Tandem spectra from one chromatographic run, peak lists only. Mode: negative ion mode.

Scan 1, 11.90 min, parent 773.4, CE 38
strong (>30%): 737.5
medium (5-30%): 735.4 736.8

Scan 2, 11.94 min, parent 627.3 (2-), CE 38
strong (>30%): 490.7 558.7 589.4 590.5 591.4 609.3 611.8 1163.7 1173.5
medium (5-30%): 499.3 581.5 583.3 597.7 617.5

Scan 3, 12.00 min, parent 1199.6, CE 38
strong (>30%): 1163.6

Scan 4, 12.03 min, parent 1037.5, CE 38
strong (>30%): 1001.5

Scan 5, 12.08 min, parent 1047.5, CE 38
strong (>30%): 1001.5

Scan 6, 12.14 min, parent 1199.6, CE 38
strong (>30%): 1163.6

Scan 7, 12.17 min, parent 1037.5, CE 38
strong (>30%): 1001.5

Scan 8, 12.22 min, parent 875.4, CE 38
strong (>30%): 839.5

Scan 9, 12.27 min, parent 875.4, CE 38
strong (>30%): 839.5

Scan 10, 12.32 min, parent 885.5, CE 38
strong (>30%): 839.5
weak (<5%): 832.1

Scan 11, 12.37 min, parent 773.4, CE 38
strong (>30%): 737.5
medium (5-30%): 735.4 736.8

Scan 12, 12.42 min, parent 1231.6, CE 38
strong (>30%): 1163.5 1185.6
medium (5-30%): 1185.0 1192.6
weak (<5%): 1167.5 1194.6

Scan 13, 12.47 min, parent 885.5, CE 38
strong (>30%): 839.5

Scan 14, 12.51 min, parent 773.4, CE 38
strong (>30%): 737.5
medium (5-30%): 735.5 736.8

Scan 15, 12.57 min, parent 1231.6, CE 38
strong (>30%): 1163.6 1185.5
weak (<5%): 1192.6 1194.7

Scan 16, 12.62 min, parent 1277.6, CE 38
strong (>30%): 1096.5 1097.6 1114.6 1115.7 1163.6
medium (5-30%): 933.6 934.7 935.7 952.6 953.7 1095.5 1114.0 1209.5 1238.5

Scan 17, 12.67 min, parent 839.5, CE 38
strong (>30%): 677.4
medium (5-30%): 323.2
weak (<5%): 281.2 443.3 623.5 659.5

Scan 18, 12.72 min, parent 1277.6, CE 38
strong (>30%): 1096.5 1097.7 1114.6 1115.6 1163.6
medium (5-30%): 933.6 934.5 952.6 953.5 1095.5 1208.6 1219.5 1239.6 1240.8

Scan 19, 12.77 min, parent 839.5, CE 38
strong (>30%): 677.4
weak (<5%): 263.2 281.1 323.1 443.2 623.5 659.4

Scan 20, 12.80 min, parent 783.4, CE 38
strong (>30%): 737.4

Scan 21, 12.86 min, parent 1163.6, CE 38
strong (>30%): 983.5 1001.5
medium (5-30%): 821.5 839.5 984.5 1002.6
weak (<5%): 803.4 822.6

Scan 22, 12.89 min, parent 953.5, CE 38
strong (>30%): 907.3
medium (5-30%): 906.7
weak (<5%): 839.5

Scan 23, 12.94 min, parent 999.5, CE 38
strong (>30%): 905.4 923.4 939.5 952.3 962.6
medium (5-30%): 839.5 930.5 931.4 953.1 961.6 963.7 980.2 981.1 989.0

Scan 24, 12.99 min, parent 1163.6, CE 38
strong (>30%): 983.5 1001.5
medium (5-30%): 821.5 839.5 984.5 1002.6
weak (<5%): 803.4 822.6

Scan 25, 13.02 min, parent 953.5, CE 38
strong (>30%): 907.3
weak (<5%): 839.5

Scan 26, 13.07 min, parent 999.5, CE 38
strong (>30%): 905.5 923.4 939.5 952.3 953.2 962.6
medium (5-30%): 839.5 840.6 930.4 931.2 961.4 963.5 981.3 989.0

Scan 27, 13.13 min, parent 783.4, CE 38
strong (>30%): 737.4
weak (<5%): 646.5 714.7

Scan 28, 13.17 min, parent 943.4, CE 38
strong (>30%): 897.4
weak (<5%): 839.5 875.4

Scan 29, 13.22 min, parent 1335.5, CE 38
strong (>30%): 1155.6 1173.8 1213.5 1266.5 1267.8 1275.9 1277.2 1278.1 1297.2 1298.5 1299.3
medium (5-30%): 993.5 1165.4 1317.1

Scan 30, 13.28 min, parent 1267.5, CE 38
strong (>30%): 965.6 1087.5 1105.5 1145.6 1206.7 1207.6 1208.6 1209.6
medium (5-30%): 821.5 983.6 1086.5 1229.0 1229.7 1231.7

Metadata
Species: Homo sapiens
Mass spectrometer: Thermo LTQ XL
Method: reversed phase C18, LC-MS/MS, Thermo LTQ XL
Material: LAT1-4F2hc complex purified from HEK cells
Treatment: untreated
Genotype: wild type
Sample: chromatography: Reversed phase; Thermo Acclaim PepMap 100 C18 (150 x 0.007 mm, 3um, 100A)
Study: LAT1-4F2hc Lipidomics
